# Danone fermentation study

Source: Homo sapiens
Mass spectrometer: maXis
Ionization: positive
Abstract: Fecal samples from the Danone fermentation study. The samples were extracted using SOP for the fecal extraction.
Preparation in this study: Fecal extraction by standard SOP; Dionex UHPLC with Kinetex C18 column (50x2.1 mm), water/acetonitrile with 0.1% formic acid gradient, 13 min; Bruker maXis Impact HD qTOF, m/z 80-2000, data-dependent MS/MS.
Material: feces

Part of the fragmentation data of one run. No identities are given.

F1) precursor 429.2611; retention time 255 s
{"ions": [[125.0977,1],[143.0726,1],[227.1257,1],[229.1516,1],[230.1222,1],[245.1376,1],[291.2093,1],[335.1739,1],[353.2528,1],[371.2476,1],[390.2242,1],[400.6831,1],[409.2374,1],[417.7484,1],[420.8105,1],[426.7533,2],[427.2451,12],[429.2623,100]]}

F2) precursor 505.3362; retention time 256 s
{"ions": [[136.0897,2],[148.1107,2],[150.1370,3],[159.1126,3],[173.1336,3],[211.1437,4],[215.1810,2],[321.2592,3],[339.2663,5],[340.2634,4],[341.2750,4],[407.2830,4],[466.2851,22],[467.2867,11],[484.2713,3],[485.2975,3],[503.2646,5],[505.3371,100]]}

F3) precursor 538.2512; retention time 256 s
{"ions": [[153.1307,4],[227.1596,5],[248.0296,4],[308.1688,4],[309.1679,5],[309.2555,4],[337.1117,4],[355.2512,9],[373.2650,5],[502.2246,16],[503.2231,7],[507.9950,6],[520.2423,20],[521.2413,11],[535.2811,12],[535.3260,13],[536.3452,4],[538.2526,100]]}

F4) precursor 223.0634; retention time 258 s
{"ions": [[109.0644,31],[123.0811,59],[140.0370,53],[161.0781,60],[161.0975,76],[161.9688,43],[173.1205,52],[174.8621,55],[188.0717,45],[189.0210,48],[200.9684,33],[201.1557,53],[206.1525,34],[207.1389,41],[209.0113,79],[209.0997,55],[210.0045,38],[217.0753,100]]}

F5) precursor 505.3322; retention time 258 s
{"ions": [[137.0978,3],[143.1066,3],[147.1181,4],[155.1096,3],[191.1026,4],[269.1641,3],[353.2297,3],[369.2308,3],[377.7974,3],[455.1879,3],[467.2607,4],[490.3443,3],[502.2278,4],[503.2222,5],[503.2565,6],[503.2969,3],[503.5599,3],[505.3322,100]]}

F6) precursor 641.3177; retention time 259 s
{"ions": [[189.1026,14],[257.1299,24],[258.1412,17],[269.1297,13],[301.1553,78],[302.1554,34],[322.7567,12],[337.1021,22],[366.0191,13],[419.1206,12],[429.1727,36],[431.1723,26],[460.0176,13],[516.2339,48],[538.0420,14],[620.8319,14],[639.3338,36],[641.3203,100]]}

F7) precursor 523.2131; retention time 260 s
{"ions": [[143.0827,12],[169.0874,12],[205.1282,13],[206.0922,12],[219.1341,14],[343.1492,18],[403.1764,20],[463.2012,31],[489.2432,14],[498.4951,33],[504.2702,13],[507.4929,31],[520.2874,20],[520.3187,18],[521.2598,26],[521.2928,28],[521.3198,20],[523.2160,100]]}

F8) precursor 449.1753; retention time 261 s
{"ions": [[109.1019,19],[143.0867,12],[145.0986,14],[155.0855,14],[158.0867,11],[159.1185,14],[394.2720,12],[397.3004,12],[414.3017,31],[415.3291,13],[416.3184,12],[429.3282,11],[430.2828,25],[433.3380,17],[447.1700,15],[447.2094,18],[447.2355,23],[449.1766,100]]}

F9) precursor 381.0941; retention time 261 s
{"ions": [[84.0862,7],[109.1064,6],[193.0775,7],[195.0947,6],[233.0234,7],[233.0842,11],[246.0713,7],[252.1946,6],[261.2001,7],[273.1439,7],[275.1200,12],[313.0662,7],[340.0632,8],[346.2152,12],[353.6551,6],[379.1903,6],[379.3246,8],[381.0974,100]]}

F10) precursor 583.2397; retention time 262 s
{"ions": [[125.1032,18],[135.0996,14],[143.0835,16],[149.0558,11],[163.0841,11],[201.1331,20],[223.1095,14],[233.0727,12],[267.1556,14],[297.0417,12],[337.1125,23],[403.1718,16],[463.2015,13],[464.1898,12],[523.2094,27],[581.2946,22],[581.3259,20],[583.2310,100]]}

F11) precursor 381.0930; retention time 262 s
{"ions": [[82.0737,7],[109.1054,8],[159.0856,7],[220.0881,7],[233.0725,14],[275.1311,7],[297.2476,7],[316.1606,12],[317.2525,9],[318.2701,8],[319.2263,7],[344.9937,7],[359.9754,8],[364.0862,8],[365.2336,7],[379.2104,25],[379.2479,12],[381.0977,100]]}

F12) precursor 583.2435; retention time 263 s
{"ions": [[160.1128,10],[297.1230,17],[309.1423,14],[337.1040,17],[338.1097,13],[367.2196,9],[372.0897,10],[403.1732,14],[430.1310,9],[430.3257,12],[463.1982,10],[520.5359,10],[523.2167,38],[580.3400,16],[581.2548,17],[581.2966,12],[581.3366,13],[583.2498,100]]}

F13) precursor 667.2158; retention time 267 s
{"ions": [[337.1033,54],[338.1082,10],[353.0995,100],[354.1021,16],[355.1078,4]]}

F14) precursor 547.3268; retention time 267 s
{"ions": [[149.0597,9],[233.0773,14],[239.1042,10],[255.1501,49],[256.1530,9],[271.1380,14],[334.1897,10],[337.0771,11],[337.1061,66],[338.1121,16],[362.2158,19],[420.2290,15],[421.2401,21],[422.1782,13],[422.2444,74],[423.2455,16],[545.3063,29],[547.3298,100]]}

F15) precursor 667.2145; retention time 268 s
{"ions": [[337.1032,57],[338.1045,7],[353.0985,100],[354.1044,15]]}

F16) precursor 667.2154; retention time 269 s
{"ions": [[229.1483,5],[261.1094,12],[335.1853,9],[337.1028,56],[338.1058,12],[347.8767,6],[351.2036,11],[353.0995,100],[353.2257,7],[354.1118,13],[355.2519,7],[365.1393,6],[408.7395,5],[429.2595,8],[445.2258,10],[463.2408,5],[598.5178,6],[664.3770,6]]}

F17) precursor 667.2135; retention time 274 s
{"ions": [[83.0463,9],[131.0874,8],[179.1085,7],[204.0837,8],[227.1431,12],[335.1808,11],[336.1827,11],[337.1038,78],[338.1162,16],[353.0470,8],[353.0999,100],[353.1953,11],[354.1023,28],[356.1086,8],[369.2053,8],[550.2229,8],[609.2545,15],[658.2748,7]]}

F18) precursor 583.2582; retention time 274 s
{"ions": [[172.1288,2],[209.1038,4],[227.1405,4],[239.1086,3],[269.1312,3],[297.1249,23],[298.1288,11],[330.1598,2],[343.1614,3],[403.1825,3],[425.1885,2],[451.2064,3],[477.1930,2],[523.2307,3],[580.3472,3],[581.2766,4],[581.3392,4],[583.2564,100]]}

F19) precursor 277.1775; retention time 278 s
{"ions": [[107.0839,7],[109.1021,9],[141.0916,11],[147.1181,6],[149.0145,6],[166.0540,8],[172.9566,9],[177.1194,9],[205.1153,7],[209.0500,7],[216.1263,8],[216.1524,7],[217.0399,8],[218.1056,6],[225.1346,9],[226.1363,10],[260.1379,6],[277.1788,100]]}

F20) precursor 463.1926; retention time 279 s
{"ions": [[189.1646,7],[205.0928,9],[210.1691,11],[213.0184,7],[227.1366,6],[267.1288,7],[280.1944,6],[281.2852,7],[301.6851,6],[319.0654,7],[333.1688,9],[347.1003,19],[425.2518,9],[437.7658,6],[455.6880,7],[461.2162,9],[461.2956,6],[463.1946,100]]}

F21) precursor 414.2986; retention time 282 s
{"ions": [[81.0328,7],[135.0806,6],[135.1248,6],[161.1324,7],[185.1205,7],[187.1490,6],[191.1416,8],[197.0121,6],[211.1473,6],[213.1594,7],[215.1412,9],[215.1792,14],[254.1710,6],[287.1488,6],[305.1669,6],[339.2684,11],[396.2920,6],[414.3024,100]]}

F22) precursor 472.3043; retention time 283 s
{"ions": [[183.1435,13],[191.1067,9],[227.0551,13],[245.1357,15],[261.1091,24],[267.1632,10],[269.1321,9],[287.1675,11],[294.1114,11],[351.1756,9],[359.2141,9],[368.0904,9],[392.1409,16],[435.2665,9],[455.2466,19],[469.8017,10],[470.1318,12],[472.3038,100]]}

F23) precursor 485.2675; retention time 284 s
{"ions": [[129.8902,8],[162.1119,100],[163.1152,9],[223.0707,7],[229.1175,14],[236.0806,8],[237.2032,7],[263.1305,8],[268.2037,8],[301.1590,8],[311.1916,8],[321.1761,7],[396.9655,8],[421.2273,8],[426.1993,12],[449.3514,10],[469.2836,9],[485.2615,41]]}

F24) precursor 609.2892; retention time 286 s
{"ions": [[109.0929,6],[135.0337,6],[156.1102,5],[173.1415,6],[191.1058,6],[209.1533,5],[228.1241,5],[293.1707,9],[295.1646,6],[308.1792,5],[337.1045,12],[365.1317,8],[417.2457,5],[423.1848,11],[423.2168,5],[435.2076,11],[607.2630,6],[609.2850,100]]}

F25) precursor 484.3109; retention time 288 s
{"ions": [[93.0705,15],[107.0843,15],[123.1161,16],[126.0204,23],[135.1156,14],[162.1177,12],[216.1390,11],[227.1807,14],[246.2251,17],[303.0837,11],[341.2859,14],[348.1083,13],[356.1939,18],[370.2094,13],[391.2028,13],[414.3125,14],[466.2957,100],[467.3024,39]]}

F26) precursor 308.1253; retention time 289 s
{"ions": [[89.9642,6],[111.1149,7],[127.1080,9],[143.0366,6],[143.0929,6],[151.0682,7],[159.1212,6],[165.1281,9],[177.1635,5],[207.1301,6],[219.1742,6],[225.1067,7],[228.1826,8],[243.0609,9],[263.1222,6],[290.2099,6],[303.6690,6],[308.1265,100]]}

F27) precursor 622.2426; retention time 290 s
{"ions": [[269.9374,5],[335.1917,5],[337.1046,100],[337.2328,4],[338.1059,27],[339.2223,5],[602.3159,4]]}

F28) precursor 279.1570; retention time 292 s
{"ions": [[81.0662,16],[95.0842,20],[123.0417,14],[125.0536,14],[149.0287,14],[158.0906,17],[164.0761,16],[184.0932,27],[185.1214,22],[204.1049,16],[216.1397,16],[225.1300,86],[234.1379,22],[237.1437,36],[244.2129,15],[261.2212,18],[272.1295,16],[279.1536,100]]}

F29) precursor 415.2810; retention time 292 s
{"ions": [[133.1047,8],[135.1145,7],[149.1307,12],[159.1203,5],[195.1384,7],[203.1826,7],[205.1553,5],[225.1588,13],[229.0165,6],[229.1984,7],[230.2066,6],[263.1997,7],[357.2765,68],[358.2864,6],[387.0744,6],[397.2708,6],[413.2619,19],[415.2852,100]]}

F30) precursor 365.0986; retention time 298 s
{"ions": [[135.1067,2],[221.1546,2],[264.0045,2],[275.0809,2],[289.1043,2],[302.1454,3],[311.3648,2],[318.8884,2],[325.0338,2],[329.2427,2],[332.0165,2],[338.1454,2],[345.1794,2],[349.2947,2],[352.7059,2],[363.1769,3],[363.2145,3],[365.1011,100]]}

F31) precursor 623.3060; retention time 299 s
{"ions": [[137.0940,3],[183.0997,3],[209.0795,6],[211.0943,3],[233.0793,11],[300.0335,3],[307.1928,3],[313.1037,3],[337.1105,4],[435.1995,3],[436.2035,4],[437.2213,7],[477.9818,3],[604.0469,3],[621.2799,3],[621.3195,3],[621.4161,13],[623.3032,100]]}

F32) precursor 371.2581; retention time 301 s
{"ions": [[119.0868,10],[145.1012,39],[147.1172,64],[159.1147,10],[161.1360,11],[165.1276,14],[171.1149,14],[197.1322,11],[199.1470,22],[211.1451,9],[213.1646,18],[307.2428,21],[325.2511,82],[326.2574,25],[353.2428,31],[354.2503,18],[355.2643,12],[371.2590,100]]}

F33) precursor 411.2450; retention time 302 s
{"ions": [[99.0458,3],[119.0848,5],[123.1154,3],[152.0411,4],[155.0525,4],[173.1274,5],[192.1132,4],[201.0939,3],[265.1265,4],[275.0746,3],[305.2522,4],[356.2628,4],[359.2411,3],[375.3304,3],[409.2091,4],[409.2547,4],[409.3191,4],[411.2497,100]]}

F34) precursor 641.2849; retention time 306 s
{"ions": [[160.9913,4],[213.1065,4],[227.0513,6],[227.1256,10],[245.0701,21],[263.0811,16],[265.0791,4],[303.1087,5],[337.1075,12],[397.1665,4],[440.3285,4],[453.1776,12],[454.1797,10],[471.1849,10],[472.1863,5],[639.3276,10],[639.3654,9],[641.2854,100]]}

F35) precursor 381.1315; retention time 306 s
{"ions": [[81.0702,4],[84.0787,3],[111.0573,3],[133.0993,3],[156.1114,4],[173.1364,6],[193.1245,6],[197.9440,4],[227.0956,4],[238.2272,6],[241.1473,3],[302.1626,3],[319.1827,5],[335.1950,4],[340.2036,3],[372.2773,3],[379.2650,4],[381.1330,100]]}

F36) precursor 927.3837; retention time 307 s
{"ions": [[247.9334,8],[321.9226,5],[342.9175,5],[565.9607,5],[566.9631,7],[677.9738,8],[678.9771,5],[790.9924,8],[867.3507,12],[923.0118,100],[924.0162,35],[925.0311,5],[927.3864,37]]}

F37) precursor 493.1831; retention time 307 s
{"ions": [[147.1189,7],[155.1064,7],[156.0775,7],[177.1275,7],[188.1000,8],[221.1334,7],[230.1356,7],[257.1223,7],[318.1712,8],[329.2256,7],[377.2184,11],[389.2513,7],[433.1506,11],[443.1561,7],[456.2548,7],[473.2706,8],[491.2908,16],[493.1820,100]]}

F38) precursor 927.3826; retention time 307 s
{"ions": [[229.9240,5],[321.9292,4],[676.9725,4],[677.9750,5],[678.9843,10],[790.9933,12],[791.9963,4],[867.3626,9],[923.0126,100],[924.0120,42],[924.6796,4],[925.0186,7],[927.3813,42]]}

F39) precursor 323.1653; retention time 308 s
{"ions": [[105.0323,5],[131.0488,6],[133.0642,11],[151.0759,13],[157.0630,12],[161.0594,24],[176.0821,34],[177.0864,12],[191.0797,5],[202.0982,7],[230.1296,7],[243.0920,6],[253.1272,5],[259.1681,10],[281.1137,9],[321.1496,5],[321.2067,27],[323.1651,100]]}

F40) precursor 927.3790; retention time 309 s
{"ions": [[247.9299,4],[677.9868,5],[678.9839,10],[790.9901,9],[791.9955,4],[867.3784,12],[923.0150,100],[924.0135,44],[925.0093,8],[927.3813,33]]}

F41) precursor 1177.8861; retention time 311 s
{"ions": [[357.2788,100],[358.2818,24],[375.2899,9],[785.5933,28],[786.5941,14]]}

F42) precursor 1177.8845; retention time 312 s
{"ions": [[339.2672,7],[357.2796,100],[358.2841,29],[375.2870,17],[785.5933,27],[786.5920,19],[787.5921,6]]}

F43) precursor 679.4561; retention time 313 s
{"ions": [[107.0859,4],[238.2608,5],[247.1017,4],[287.0240,4],[314.6803,4],[325.2310,4],[335.2136,5],[336.2265,4],[337.1053,43],[338.1145,15],[363.1242,7],[365.1342,100],[366.1381,29],[367.2015,6],[407.1751,4],[605.4275,4],[677.3503,7],[679.4633,89]]}

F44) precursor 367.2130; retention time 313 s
{"ions": [[249.1484,6],[365.1355,100],[365.1897,5],[365.2311,11],[365.2614,6],[367.2121,35]]}

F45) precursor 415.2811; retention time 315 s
{"ions": [[74.8981,2],[101.0699,2],[133.0993,2],[135.1102,2],[149.0563,2],[161.1329,2],[175.1489,3],[201.1661,2],[215.1853,2],[247.1712,3],[339.2660,2],[357.2804,25],[358.2806,7],[394.7683,2],[404.2735,2],[413.2367,2],[413.2940,3],[415.2831,100]]}

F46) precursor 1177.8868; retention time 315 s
{"ions": [[339.2680,6],[357.2792,100],[358.2821,26],[375.2896,14],[785.5936,41],[786.5975,21],[787.6002,6]]}

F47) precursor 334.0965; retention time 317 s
{"ions": [[105.0329,10],[149.0593,100],[150.0626,13],[334.0959,16]]}

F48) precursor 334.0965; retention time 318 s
{"ions": [[105.0327,13],[149.0591,100],[150.0626,13],[334.0972,26]]}

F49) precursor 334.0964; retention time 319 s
{"ions": [[105.0328,12],[149.0592,100],[150.0628,13],[334.0977,22]]}

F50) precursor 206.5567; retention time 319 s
{"ions": [[81.0290,6],[105.0331,100],[106.0350,9],[124.0858,4],[150.9801,6],[160.9912,5],[164.0280,8],[165.1161,18],[166.0952,4],[178.1152,5],[178.9960,12],[181.0287,4],[195.0489,28],[197.0110,27],[198.0501,4],[204.0558,11]]}

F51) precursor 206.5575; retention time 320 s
{"ions": [[82.0381,5],[95.0449,7],[105.0123,5],[105.0332,100],[106.0451,8],[121.0693,5],[148.0870,20],[150.9840,8],[165.1137,22],[166.0955,15],[168.9963,7],[179.0035,14],[182.9713,8],[186.0419,5],[195.0481,17],[197.0109,24],[198.0179,9],[204.0555,21]]}

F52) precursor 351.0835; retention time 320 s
{"ions": [[105.0361,11],[125.0965,10],[137.0944,8],[149.0593,100],[150.0609,18],[151.1134,8],[179.0917,8],[241.2314,7],[242.0188,13],[261.2207,8],[270.1227,9],[283.0225,9],[290.2118,10],[295.8701,8],[335.1747,9],[341.2415,12],[349.1756,16],[349.2009,30]]}

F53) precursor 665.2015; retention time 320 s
{"ions": [[337.1042,100],[337.2091,7],[338.1086,22],[339.2489,8],[349.1980,5],[351.0826,12],[351.1166,6],[353.0785,17],[355.2130,9],[373.2275,37]]}

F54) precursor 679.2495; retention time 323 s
{"ions": [[337.1057,50],[338.1083,14],[365.1362,100],[366.1383,22],[677.4468,6]]}

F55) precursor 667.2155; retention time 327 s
{"ions": [[233.0781,5],[337.1046,100],[337.2362,17],[338.1076,20],[339.2504,9],[353.1007,11],[373.2253,6]]}

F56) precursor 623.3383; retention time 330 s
{"ions": [[115.0813,7],[134.1052,6],[165.0885,6],[173.0989,7],[191.1067,6],[307.1868,6],[309.1657,10],[309.9518,7],[337.1059,14],[365.1436,8],[411.2300,6],[437.2273,7],[461.8038,8],[467.7125,6],[620.3073,6],[620.3743,6],[621.3607,7],[623.3354,100]]}

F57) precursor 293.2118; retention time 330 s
{"ions": [[99.0441,15],[119.0831,11],[147.1213,10],[149.0123,14],[149.0956,10],[151.1063,21],[161.0963,12],[165.1699,11],[175.1112,10],[183.1182,11],[207.0687,12],[221.0632,13],[223.1315,11],[259.1630,10],[277.1648,10],[277.2138,13],[291.1927,12],[293.2119,100]]}

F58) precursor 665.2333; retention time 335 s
{"ions": [[335.2250,6],[337.1030,62],[338.1074,12],[351.1199,100],[352.1216,16],[353.1228,7],[663.3448,4]]}

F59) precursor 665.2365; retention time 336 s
{"ions": [[337.1044,96],[337.2334,4],[338.1078,17],[351.1215,100],[352.1237,19],[353.1264,5]]}

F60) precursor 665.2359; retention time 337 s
{"ions": [[337.1039,79],[338.1096,14],[351.1203,100],[352.1239,22]]}

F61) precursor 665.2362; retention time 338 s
{"ions": [[337.1042,67],[338.1051,14],[351.1190,100],[352.1243,13],[663.4304,5]]}

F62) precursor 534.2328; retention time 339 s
{"ions": [[105.0327,11],[113.0580,5],[149.0587,100],[150.0633,16],[193.0836,23],[307.1171,37],[308.1201,6],[351.1468,10]]}

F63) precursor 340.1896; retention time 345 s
{"ions": [[105.0327,5],[112.0723,16],[131.0479,11],[138.0916,5],[161.0588,6],[163.0753,18],[178.1232,4],[179.1324,14],[269.0720,4],[338.1082,100],[340.1895,67]]}

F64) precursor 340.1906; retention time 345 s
{"ions": [[86.0949,4],[93.0692,4],[105.0346,9],[112.0719,9],[131.0484,32],[132.0485,6],[138.0957,5],[156.9783,4],[161.0582,19],[163.0742,10],[179.1291,32],[180.1332,5],[210.0477,3],[256.1179,5],[326.2567,6],[336.1297,5],[338.1093,83],[340.1904,100]]}

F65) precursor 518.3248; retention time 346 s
{"ions": [[86.0939,15],[149.0575,17],[184.0981,16],[198.0927,11],[250.1119,11],[271.1689,12],[293.2051,11],[428.3369,11],[431.2052,10],[443.7695,10],[459.2253,20],[459.2577,16],[460.2539,21],[498.3327,11],[498.4873,11],[515.8219,14],[516.3652,22],[518.3221,100]]}

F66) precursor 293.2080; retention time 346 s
{"ions": [[91.0554,7],[111.0424,4],[121.0647,4],[125.0594,10],[141.0723,5],[147.0798,4],[163.1155,4],[213.1356,4],[216.1791,4],[223.0176,4],[228.0947,6],[241.1939,4],[261.0779,5],[277.2183,7],[279.1557,4],[289.1841,5],[291.1965,8],[293.2108,100]]}

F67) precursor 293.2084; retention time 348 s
{"ions": [[105.0408,8],[120.0460,10],[125.0982,15],[135.0804,7],[149.0220,8],[149.1178,10],[153.0935,9],[161.1383,7],[173.0937,8],[175.1115,7],[197.0134,15],[209.1105,6],[215.0215,12],[223.1322,9],[248.1836,6],[270.9347,8],[282.1583,9],[293.2108,100]]}

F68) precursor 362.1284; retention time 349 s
{"ions": [[105.0329,27],[163.0749,100],[164.0784,14],[362.1284,21]]}

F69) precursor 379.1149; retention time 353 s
{"ions": [[105.0343,24],[163.0750,97],[164.0783,6],[377.2166,7],[379.1161,100]]}

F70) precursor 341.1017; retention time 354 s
{"ions": [[86.0951,15],[105.0336,24],[135.0429,16],[138.0880,4],[149.0583,15],[159.0389,6],[161.0543,4],[163.0751,100],[164.0799,7],[184.0897,4],[220.1702,5],[229.1272,5],[311.0372,4],[339.1133,9],[339.2485,5]]}

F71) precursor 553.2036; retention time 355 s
{"ions": [[105.0337,6],[135.1013,3],[149.0591,67],[150.0626,8],[193.0853,28],[194.0854,9],[242.2854,9],[333.0915,4],[341.1028,10],[342.1152,4],[451.0456,3],[528.9801,3],[532.2750,3],[551.3025,4],[553.2054,100]]}

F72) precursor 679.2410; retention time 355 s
{"ions": [[335.2207,4],[337.1044,53],[338.1055,8],[365.1362,100],[366.1388,23],[367.1438,5]]}

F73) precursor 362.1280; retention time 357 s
{"ions": [[105.0329,22],[163.0749,100],[164.0786,14],[362.1263,12]]}

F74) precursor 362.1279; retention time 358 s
{"ions": [[105.0326,24],[163.0750,100],[164.0788,15],[362.1270,10]]}
